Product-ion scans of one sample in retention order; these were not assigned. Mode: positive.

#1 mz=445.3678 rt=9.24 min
55.0549 33
57.0705 75
69.0705 95
71.0862 47
81.0702 56
83.0860 74
85.1017 30
93.0702 32
95.0859 60
97.1014 41
107.0858 29
111.1171 31
123.1169 28
137.0598 27
139.0753 100
151.0753 28
165.0910 69
203.1069 28

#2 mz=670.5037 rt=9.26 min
67.0549 28
81.0704 34
86.0969 23
93.0703 30
95.0860 28
105.0701 25
107.0859 22
109.1015 24
119.0858 22
121.1014 21
133.1012 25
147.1169 25
161.1324 22
259.2056 100
276.2321 92
318.2431 22
368.2786 29
628.4933 46

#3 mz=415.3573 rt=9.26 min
57.0706 16
69.0705 4
71.0861 13
83.0861 4
85.1017 6
95.0860 4
135.0807 5
149.0961 12
150.0674 8
151.0754 100
152.0790 3
161.0956 3
163.0756 7
165.0913 3
173.0970 3
177.0911 19
191.1066 17
205.1220 5

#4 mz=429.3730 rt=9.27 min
57.0706 18
69.0705 5
71.0861 15
81.0704 6
85.1017 8
95.0860 7
109.1015 4
149.0961 11
163.1117 14
164.0832 5
165.0910 100
166.0943 7
175.1116 6
177.0910 14
191.1067 14
201.1274 4
205.1224 16
219.1388 5

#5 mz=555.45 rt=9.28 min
57.0707 4
69.0706 4
151.0759 4
164.0836 4
165.0913 10
166.0863 5
176.0837 3
177.0912 6
178.0864 10
189.0911 3
203.1071 13
205.1230 3
206.0818 3
217.1227 5
428.3652 9
444.3846 100
445.3875 12
470.3636 5

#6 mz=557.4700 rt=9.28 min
69.0705 5
141.1021 8
151.0753 6
164.0831 16
165.0910 100
166.0959 6
176.0832 9
177.0909 6
189.0910 6
203.1066 28
204.1134 14
205.1221 11
217.1223 16
428.3651 25
429.3689 12
444.3829 9
445.3869 39
446.3909 12

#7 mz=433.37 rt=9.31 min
55.0550 15
57.0707 40
69.0706 50
71.0862 29
81.0705 8
83.0861 31
85.1018 16
95.0860 6
97.1017 31
111.1169 15
121.0655 4
139.0754 5
151.0756 29
152.0788 5
167.0704 100
168.0738 20
177.0910 5
191.1069 6

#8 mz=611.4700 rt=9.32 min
55.0549 48
63.9917 66
67.0548 86
81.0704 100
93.0703 51
95.0858 76
107.0856 54
109.1013 69
119.0857 41
121.1010 48
131.0857 46
135.1166 43
145.1017 46
147.1166 46
173.1327 48
185.1326 42
187.1478 42
311.2942 64

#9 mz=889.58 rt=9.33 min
485.2324 19
486.2389 24
503.2437 21
504.2475 32
515.2428 22
516.2473 33
531.2390 57
532.2421 100
533.2450 29
549.2473 18
550.2531 24
551.2570 12
559.2338 27
560.2369 53
561.2398 17
591.2595 17
592.2633 31
610.2734 14

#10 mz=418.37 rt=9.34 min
57.0706 5
69.0705 4
71.0861 4
83.0860 3
122.0727 4
150.0674 48
151.0753 100
152.0787 54
153.0820 8
163.0754 3
164.0805 3
177.0910 5
178.0943 5
191.1065 26
192.1099 24
193.1118 4
206.1258 3
418.3723 8

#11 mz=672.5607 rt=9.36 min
57.0707 4
69.0707 3
71.0860 3
81.0705 3
83.0861 2
95.0860 4
107.0860 3
111.0444 13
135.1169 4
145.1013 3
163.1118 7
165.0912 100
166.0946 5
177.0912 3
181.1224 19
203.1069 7
205.1228 3
217.1227 7

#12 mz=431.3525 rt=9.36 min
55.0548 8
57.0705 34
69.0704 20
71.0861 30
81.0703 8
83.0859 13
85.1016 15
95.0857 11
97.1014 10
151.0751 28
165.0542 14
165.0909 22
167.0700 100
177.0906 8
179.0700 10
189.0908 9
193.0857 14
207.1013 14

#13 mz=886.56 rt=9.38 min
459.2162 7
475.2096 10
477.2251 5
485.2337 23
486.2025 5
502.2355 4
503.2442 35
513.2283 5
515.2442 33
521.2589 12
531.2392 100
541.2236 8
547.2328 8
548.2405 9
549.2496 24
559.2338 53
591.2601 32
609.2704 12

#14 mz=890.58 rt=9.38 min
486.2379 28
487.2460 22
503.2426 20
504.2481 34
505.2522 32
515.2428 21
516.2473 37
517.2511 34
531.2399 37
532.2427 93
533.2460 100
534.2491 21
550.2526 30
551.2579 26
560.2378 52
561.2408 55
592.2631 30
593.2678 30

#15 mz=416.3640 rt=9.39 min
57.0706 6
69.0704 2
71.0861 4
85.1015 2
122.0725 2
135.0805 2
149.0962 4
150.0674 39
151.0752 100
152.0796 9
163.0752 4
164.0827 3
165.0908 2
177.0908 11
191.1065 31
192.1102 2
205.1221 4
416.3647 11

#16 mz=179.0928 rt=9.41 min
56.0138 28
68.0499 6
70.0658 2
95.0608 29
96.0560 2
97.0399 18
97.0762 2
110.0715 5
120.0556 5
136.0866 8
137.0822 100
138.0665 2
138.0862 2
138.1023 6
149.1200 2
161.0825 2
162.1022 5
179.0935 14

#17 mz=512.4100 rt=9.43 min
57.0705 7
69.0703 10
70.0658 15
83.0858 7
86.0604 6
89.0601 3
97.1014 6
98.0604 100
151.0752 8
165.0911 47
177.0910 7
189.0910 6
203.1065 40
205.1227 6
217.0858 10
217.1220 8
234.1126 19
512.4073 7

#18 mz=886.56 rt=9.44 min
459.2163 7
475.2102 9
485.2340 23
486.2038 5
502.2363 4
503.2446 36
513.2286 5
515.2444 33
521.2598 11
531.2395 100
541.2236 8
547.2338 10
548.2410 9
549.2499 24
550.2571 4
559.2341 53
591.2604 32
609.2710 12

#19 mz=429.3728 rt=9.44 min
57.0706 22
69.0705 8
71.0862 16
81.0704 7
85.1016 7
95.0859 10
109.1015 5
149.0959 10
163.1117 17
164.0832 6
165.0910 100
166.0950 6
175.1117 6
177.0910 14
191.1067 12
203.1064 5
205.1224 12
219.1380 5

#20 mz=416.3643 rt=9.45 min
57.0706 7
69.0703 1
71.0863 5
85.1016 3
95.0858 3
135.0804 3
149.0962 4
150.0676 39
151.0755 100
152.0797 9
163.0755 4
164.0826 3
177.0911 10
178.0942 1
191.1068 28
192.1105 1
205.1222 4
416.3660 10

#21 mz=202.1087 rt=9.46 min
63.9956 1
63.9992 7
68.0501 1
79.0296 5
93.0451 6
95.0609 1
95.0858 1
119.0605 3
120.0557 16
121.0637 4
134.0712 4
145.1010 2
147.1169 1
159.1168 2
161.0821 100
162.0868 5
179.0928 6
202.1086 11

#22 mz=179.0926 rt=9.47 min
56.0138 28
68.0500 7
69.0452 2
95.0607 26
96.0559 2
97.0398 17
97.0763 4
110.0716 8
112.0869 2
120.0557 6
122.0714 2
136.0869 12
137.0821 100
137.1059 4
138.1022 6
161.0816 5
162.1024 4
179.0927 16

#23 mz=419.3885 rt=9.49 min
57.0705 32
67.0549 7
71.0860 34
81.0699 6
85.1016 19
107.0857 100
109.1013 64
125.0963 84
141.0908 8
153.0908 91
167.1063 46
181.1221 32
195.1378 22
209.1533 17
223.1689 20
237.1843 7
265.2166 6
419.3892 68

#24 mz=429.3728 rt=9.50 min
57.0706 21
69.0705 4
71.0861 16
81.0703 6
83.0860 3
85.1016 8
95.0859 7
109.1014 4
149.0960 12
163.1116 17
165.0910 100
166.0944 5
175.1116 7
177.0910 13
187.1115 4
191.1065 15
205.1224 14
219.1379 6

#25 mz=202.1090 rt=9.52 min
68.0501 2
79.0295 5
93.0452 6
95.0609 1
114.9563 1
119.0606 2
120.0559 16
121.0636 3
134.0716 5
145.1017 1
159.1166 1
161.0823 100
162.0876 5
173.1328 1
175.0980 3
179.0932 6
202.1095 12

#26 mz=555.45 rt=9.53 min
69.0705 11
98.0968 3
164.0832 6
165.0911 12
166.0863 4
177.0784 6
178.0861 7
189.0915 2
201.0903 4
203.1064 10
205.1226 3
217.1226 4
428.3654 7
443.3758 7
444.3837 100
445.3871 15
470.3628 6
512.4464 3

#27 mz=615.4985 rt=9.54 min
57.0706 28
67.0548 59
69.0705 46
79.0549 31
81.0704 100
93.0703 57
95.0860 70
97.1019 33
105.0704 34
107.0859 44
109.1014 58
119.0857 64
121.1016 45
123.1170 29
133.1012 31
135.1169 35
145.1015 35
147.1170 29

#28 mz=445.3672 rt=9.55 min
57.0706 87
64.0559 64
69.0705 100
71.0862 65
81.0703 46
83.0859 70
85.1017 41
93.0703 32
95.0860 46
97.1017 51
107.0860 27
111.1171 32
137.0599 68
139.0754 66
151.0753 50
165.0904 37
177.0912 30
178.0864 28

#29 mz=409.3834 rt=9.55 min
57.0705 10
67.0549 12
69.0706 9
81.0704 66
83.0860 14
93.0702 10
95.0860 100
107.0859 21
109.1015 45
119.0857 9
121.1016 21
123.1168 23
133.1013 12
135.1168 19
137.1326 81
147.1171 15
149.1327 16
163.1484 9

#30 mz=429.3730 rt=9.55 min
57.0707 19
69.0706 4
71.0863 15
81.0705 5
83.0862 3
85.1018 9
95.0861 6
149.0963 10
163.1120 16
164.0836 4
165.0912 100
166.0945 4
175.1120 6
177.0914 13
191.1069 14
201.1278 4
205.1227 13
219.1387 5

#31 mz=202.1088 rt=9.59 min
63.9060 12
68.0500 2
79.0297 7
93.0453 5
95.0611 2
96.0448 1
119.0608 3
120.0560 17
121.0637 4
134.0715 4
159.1171 3
161.0824 100
162.0865 6
173.1330 4
175.0987 3
179.0933 6
186.1042 6
202.1092 13

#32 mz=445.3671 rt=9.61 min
55.0548 32
57.0705 86
69.0704 100
71.0860 63
81.0703 52
83.0858 66
85.1015 34
95.0857 41
97.1014 62
107.0857 23
109.1012 28
111.1167 25
137.0595 85
139.0751 88
151.0748 45
165.0905 35
177.0905 25
417.3718 28

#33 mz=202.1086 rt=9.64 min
68.0500 3
79.0295 6
93.0451 4
95.0609 1
107.0607 1
119.0604 3
120.0557 17
121.0636 5
134.0715 6
145.1015 2
159.1171 1
161.0820 100
162.0872 5
175.0979 2
179.0927 6
202.1089 11

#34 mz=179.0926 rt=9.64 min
56.0138 35
68.0499 7
95.0607 26
96.0558 4
97.0400 19
97.0761 5
110.0717 8
112.0869 4
120.0556 6
121.0761 2
136.0870 12
137.0821 100
137.1068 2
138.0667 2
138.1024 7
161.0821 5
162.1022 7
179.0938 16

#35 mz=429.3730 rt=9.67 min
57.0706 20
63.9594 4
69.0705 4
71.0861 15
81.0704 5
85.1017 8
95.0859 6
109.1015 4
149.0960 11
163.1116 16
164.0833 6
165.0910 100
166.0944 4
175.1117 7
177.0909 13
191.1066 13
205.1223 13
219.1377 6

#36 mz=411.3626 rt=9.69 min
55.0550 26
57.0707 31
69.0705 53
71.0862 29
81.0704 62
83.0860 100
93.0702 23
95.0859 42
97.0653 58
97.1015 20
107.0857 21
109.0650 40
109.1014 17
121.1013 19
135.1167 21
163.1483 19
175.1116 23
411.3627 71

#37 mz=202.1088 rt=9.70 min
68.0499 1
79.0294 5
93.0451 7
95.0608 2
96.0446 1
119.0603 3
120.0557 15
121.0635 5
134.0712 3
159.1169 1
161.0820 100
162.0866 6
175.0980 2
179.0923 5
202.1087 14

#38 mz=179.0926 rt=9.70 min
56.0137 34
56.0502 3
68.0500 7
95.0606 32
97.0399 22
97.0762 5
110.0716 9
111.0916 2
120.0555 2
122.0714 3
136.0867 12
137.0820 100
137.1065 3
138.1026 11
161.0819 5
161.1322 3
162.1025 6
179.0937 16

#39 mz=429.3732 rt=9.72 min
57.0706 17
69.0705 5
71.0861 15
81.0703 5
85.1016 7
95.0859 7
109.1013 4
149.0959 9
163.1118 16
164.0833 7
165.0910 100
166.0942 5
175.1118 5
177.0909 14
191.1066 12
201.1272 3
205.1223 12
219.1379 5

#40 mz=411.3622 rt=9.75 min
55.0549 35
57.0704 24
69.0705 52
71.0861 9
81.0704 40
83.0860 100
85.1020 5
95.0859 23
97.0652 65
97.1017 14
107.0855 6
109.0651 37
109.1014 6
119.0858 4
121.1009 4
175.1119 5
185.9278 4
411.3644 37

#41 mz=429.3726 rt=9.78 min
57.0706 17
69.0706 5
71.0861 13
81.0704 5
85.1017 8
95.0859 6
109.1014 4
149.0961 10
163.1118 14
164.0834 8
165.0911 100
166.0944 5
175.1119 5
177.0910 12
187.1119 3
191.1068 12
205.1225 14
219.1380 6

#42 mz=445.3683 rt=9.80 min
57.0706 63
69.0705 74
71.0861 39
81.0704 53
83.0861 67
85.1016 16
93.0703 33
95.0860 53
97.1017 52
107.0858 16
109.1015 37
121.1015 18
123.1171 32
137.0596 38
139.0755 100
163.1483 16
165.0546 14
165.0912 32

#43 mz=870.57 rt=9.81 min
459.2176 15
460.2244 7
461.2338 3
491.2455 2
492.2520 4
505.2195 3
519.2389 8
520.2453 2
531.2398 5
532.2457 4
533.2549 100
534.2568 2
560.2405 3
565.2827 2
577.2441 3
591.2598 2
592.2681 34
593.2759 97

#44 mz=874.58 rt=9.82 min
95.0859 3
459.2177 4
460.2216 12
461.2267 13
462.2338 7
463.2396 3
493.2547 4
520.2410 5
521.2460 5
533.2542 30
534.2580 82
535.2615 82
536.2640 15
592.2670 5
593.2737 38
594.2780 100
595.2820 96
596.2846 22

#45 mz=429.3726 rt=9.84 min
57.0706 18
69.0705 6
71.0861 13
81.0704 5
85.1016 7
95.0858 6
109.1013 4
137.0962 3
149.0961 11
163.1116 15
164.0833 8
165.0909 100
166.0943 5
175.1116 5
177.0910 14
191.1064 13
205.1224 14
219.1379 5

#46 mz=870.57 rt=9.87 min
459.2176 17
460.2242 7
461.2325 3
491.2452 2
492.2524 4
505.2197 3
519.2387 9
520.2448 3
531.2395 6
532.2458 5
533.2548 100
534.2578 2
560.2416 2
565.2848 2
577.2452 3
591.2592 2
592.2680 34
593.2758 95

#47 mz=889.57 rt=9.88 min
476.2145 33
503.2438 52
504.2479 81
516.2477 36
522.2628 38
531.2391 54
532.2424 100
533.2468 30
549.2480 59
550.2531 99
551.2579 47
559.2342 32
560.2373 54
591.2601 31
592.2639 58
609.2696 46
610.2739 81
611.2776 25

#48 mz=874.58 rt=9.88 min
459.2191 5
460.2220 12
461.2264 13
462.2327 7
492.2506 3
493.2535 4
494.2590 3
520.2421 5
521.2457 5
533.2548 29
534.2581 86
535.2612 80
536.2640 17
592.2692 4
593.2736 38
594.2780 100
595.2818 95
596.2843 21

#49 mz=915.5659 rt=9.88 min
475.2113 24
476.2203 12
531.2415 53
532.2462 14
535.2321 16
548.2394 13
549.2507 99
550.2505 18
577.2449 100
578.2480 19
591.2603 33
592.2632 12
608.2624 34
609.2715 67
610.2710 13
637.2657 33
854.6732 22
855.6826 33

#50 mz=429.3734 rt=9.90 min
57.0706 18
69.0705 5
71.0861 12
81.0703 4
85.1015 7
95.0859 7
109.1013 4
149.0961 11
163.1117 15
164.0832 8
165.0909 100
166.0947 4
175.1120 4
177.0908 12
191.1064 14
205.1222 13
219.1378 5
415.1493 4

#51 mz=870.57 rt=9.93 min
459.2176 16
460.2244 7
461.2321 3
491.2455 2
492.2522 4
505.2196 3
519.2385 9
520.2435 2
531.2394 6
532.2454 4
533.2549 100
534.2577 1
560.2415 3
565.2827 2
577.2451 3
591.2598 2
592.2679 36
593.2758 96

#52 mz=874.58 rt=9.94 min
459.2167 5
460.2211 15
461.2266 14
462.2330 7
492.2518 3
493.2543 4
494.2584 3
520.2398 5
521.2472 5
533.2548 29
534.2580 87
535.2610 84
536.2639 17
592.2682 6
593.2733 40
594.2780 100
595.2816 94
596.2842 22

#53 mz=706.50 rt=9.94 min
57.0707 5
383.1404 13
439.2036 52
440.2056 5
495.2661 100
496.2691 12
551.3286 11

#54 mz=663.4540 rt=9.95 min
57.0706 15
307.1090 2
327.0768 9
383.1407 45
384.1423 3
439.2033 100
440.2064 10
495.2659 93
496.2697 10
551.3281 3
663.4595 4

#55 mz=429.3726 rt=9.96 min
57.0707 16
69.0705 5
71.0862 13
81.0705 5
85.1017 7
95.0861 6
109.1016 4
149.0961 10
163.1118 14
164.0836 7
165.0912 100
166.0946 4
175.1122 6
177.0913 13
187.1118 3
191.1067 12
205.1225 13
219.1380 6

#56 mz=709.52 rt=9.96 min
57.0708 6
327.0792 2
383.1415 15
384.1441 4
439.2039 55
440.2076 21
441.2087 3
495.2665 100
496.2701 50
497.2725 6
551.3292 11
552.3328 7

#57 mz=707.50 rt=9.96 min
57.0707 5
327.0758 3
383.1412 14
384.1438 3
439.2038 50
440.2076 14
495.2665 100
496.2700 30
497.2762 2
551.3290 12
552.3346 3
707.4985 3

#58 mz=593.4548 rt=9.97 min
93.0705 1
121.1014 1
310.3095 2
327.1566 2
447.2183 1
459.2178 2
460.2234 7
461.2295 6
462.2323 2
473.2347 2
492.2519 1
505.2268 3
519.2369 1
533.2548 40
534.2580 13
564.2358 1
578.2542 1
593.4547 100

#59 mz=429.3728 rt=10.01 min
57.0706 18
69.0704 7
71.0861 15
81.0703 8
83.0861 4
85.1016 7
95.0859 7
109.1016 4
149.0961 11
163.1117 16
164.0829 7
165.0910 100
166.0945 6
175.1113 6
177.0909 14
191.1068 13
205.1223 14
219.1382 6

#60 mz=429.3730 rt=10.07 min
57.0706 19
69.0704 5
71.0862 11
81.0703 5
83.0860 4
85.1017 8
95.0860 7
109.1014 6
149.0961 9
163.1119 14
164.0831 9
165.0910 100
166.0946 5
175.1113 5
177.0909 13
191.1066 12
205.1227 14
219.1375 5

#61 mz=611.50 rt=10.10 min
57.0706 4
69.0703 3
71.0860 4
81.0704 2
83.0860 3
95.0859 3
99.0807 2
111.0442 6
135.1168 2
151.0751 2
163.1113 3
165.0909 100
166.0942 21
177.0916 3
181.1221 8
203.1064 5
205.1230 3
217.1220 18

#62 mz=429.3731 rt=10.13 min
57.0706 17
69.0704 4
71.0861 14
81.0704 7
83.0859 3
85.1016 7
95.0858 8
109.1013 5
149.0961 10
163.1116 13
164.0833 9
165.0910 100
166.0940 6
175.1111 6
177.0910 11
191.1068 14
205.1222 12
219.1376 5

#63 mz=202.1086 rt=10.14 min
64.0480 4
64.0518 8
68.0500 4
79.0296 7
93.0450 6
95.0605 1
114.9568 2
119.0606 3
120.0557 18
121.0637 6
134.0714 5
145.1008 3
159.1165 2
161.0821 100
162.0871 5
175.0974 2
179.0930 5
202.1105 13

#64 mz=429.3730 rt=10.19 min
57.0706 18
69.0703 5
71.0860 13
81.0703 6
85.1017 7
95.0860 7
109.1012 4
149.0963 11
163.1117 14
164.0830 8
165.0909 100
166.0937 5
175.1118 5
177.0911 12
191.1068 11
201.1274 4
205.1224 15
219.1384 6

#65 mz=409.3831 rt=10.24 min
64.0913 12
64.0951 25
69.0705 15
81.0704 57
93.0702 10
95.0859 100
107.0860 25
109.1013 52
121.1012 27
123.1169 30
133.1012 12
135.1165 27
137.1324 60
149.1320 28
163.1480 17
203.1790 13
231.2107 16
271.2415 11

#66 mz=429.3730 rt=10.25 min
57.0706 18
69.0704 4
71.0861 14
81.0703 5
85.1015 8
95.0858 7
149.0960 11
163.1116 14
164.0830 7
165.0909 100
166.0944 5
175.1114 6
177.0910 12
191.1064 12
201.1263 5
205.1220 12
219.1382 5
311.2942 4

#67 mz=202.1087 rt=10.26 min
68.0502 1
79.0296 6
93.0454 5
95.0606 3
111.0557 1
119.0606 3
120.0558 16
121.0638 6
132.9657 1
134.0713 4
145.1009 2
159.1172 1
161.0821 100
162.0879 3
175.0978 4
179.0928 6
202.1087 13

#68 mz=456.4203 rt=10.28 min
57.0705 3
60.0451 13
67.0548 3
69.0705 3
71.0861 3
81.0704 21
93.0702 6
95.0859 5
107.0859 4
109.1015 4
111.1171 4
123.1172 3
133.1013 3
135.1171 3
147.1171 3
161.1326 3
397.3831 3
456.4206 100

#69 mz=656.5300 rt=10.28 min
57.0704 3
69.0704 3
81.0701 3
83.0855 2
93.0704 2
95.0859 6
105.0697 2
119.0853 2
121.1012 2
135.1168 2
147.1172 2
165.0909 3
230.0509 2
299.1970 3
317.2083 100
318.2118 27
377.2296 37
378.2314 14

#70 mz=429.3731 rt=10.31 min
57.0706 16
69.0705 5
71.0862 13
81.0704 6
85.1016 7
95.0859 6
109.1015 6
149.0961 9
163.1118 15
164.0832 8
165.0911 100
166.0942 6
175.1122 5
177.0913 11
191.1066 12
205.1220 13
219.1371 5
311.2942 4

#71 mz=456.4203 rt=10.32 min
57.0706 4
60.0451 17
69.0705 4
70.0658 8
71.0862 6
81.0704 31
85.1017 5
93.0702 8
95.0859 7
107.0860 5
109.1011 5
121.1014 5
135.1169 7
147.1170 4
149.1325 5
161.1320 5
175.1482 4
456.4201 100

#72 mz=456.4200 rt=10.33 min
57.0705 3
60.0450 12
69.0704 3
70.0657 5
71.0861 4
81.0703 19
83.0859 2
85.1016 2
93.0702 4
95.0857 4
107.0855 4
109.1015 3
121.1016 3
133.1013 2
147.1167 3
161.1328 3
438.4097 3
456.4201 100

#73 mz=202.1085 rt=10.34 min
68.0499 2
79.0295 5
93.0451 7
95.0607 2
96.0446 1
102.0913 1
114.9565 1
119.0598 1
120.0556 18
121.0635 5
134.0717 4
145.1011 2
159.1170 3
161.0820 100
162.0866 4
175.0974 2
179.0925 7
202.1087 17

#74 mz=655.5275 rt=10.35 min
69.0705 3
71.0862 2
81.0705 4
93.0701 2
95.0859 3
107.0854 3
135.1164 2
229.9552 3
299.1994 7
311.2941 4
315.1898 2
317.2088 100
318.2119 8
327.2345 2
359.2184 7
377.2300 68
378.2325 3

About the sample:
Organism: Euphorbiaceae
Instrument: Q-Exactive Plus
Preparation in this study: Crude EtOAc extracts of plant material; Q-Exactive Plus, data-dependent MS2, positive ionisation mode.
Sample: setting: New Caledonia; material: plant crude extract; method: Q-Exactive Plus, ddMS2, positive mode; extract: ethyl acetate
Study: New Caledonian Euphorbiaceae part1
